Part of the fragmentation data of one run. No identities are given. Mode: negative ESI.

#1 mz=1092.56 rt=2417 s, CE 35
# Mass	I [%]
1046.27	100

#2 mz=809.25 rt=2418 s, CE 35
# Mass	I [%]
283.96	3
284.97	3
575.04	5
593.09	2
707.05	100
708.02	33
725.15	8
726.16	3

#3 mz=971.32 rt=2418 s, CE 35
# Mass	I [%]
707.06	87
708.14	26
725.06	100
726.15	31

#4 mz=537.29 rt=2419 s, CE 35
# Mass	I [%]
249.04	4
287.18	11
288.30	3
329.18	100
330.39	3
468.11	5
489.77	6
490.76	48
491.79	6
518.74	3

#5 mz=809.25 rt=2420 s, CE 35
# Mass	I [%]
283.91	3
285.05	3
575.13	5
593.09	3
707.10	100
708.08	29
725.07	7
726.18	2

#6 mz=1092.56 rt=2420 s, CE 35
# Mass	I [%]
1046.24	100

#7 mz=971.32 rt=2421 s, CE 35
# Mass	I [%]
575.15	3
593.43	2
659.03	3
707.10	86
708.12	28
725.05	100
726.09	26
923.50	3
950.64	2

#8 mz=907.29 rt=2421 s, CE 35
# Mass	I [%]
284.98	26
593.16	13
621.21	27
707.06	100
708.09	23
724.98	8
726.10	7
839.07	8
861.01	19
862.06	22

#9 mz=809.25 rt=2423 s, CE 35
# Mass	I [%]
284.01	2
285.09	3
575.12	5
593.13	3
677.13	2
707.11	100
708.19	32
725.06	8
726.16	2

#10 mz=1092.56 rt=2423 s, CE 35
# Mass	I [%]
1046.23	100

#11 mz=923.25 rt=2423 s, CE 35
# Mass	I [%]
722.52	19
723.19	27
724.31	27
741.01	100
741.98	22
759.32	19
809.35	59
874.56	21
876.02	27
876.95	63

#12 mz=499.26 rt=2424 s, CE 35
# Mass	I [%]
415.87	2
453.19	100
454.03	3

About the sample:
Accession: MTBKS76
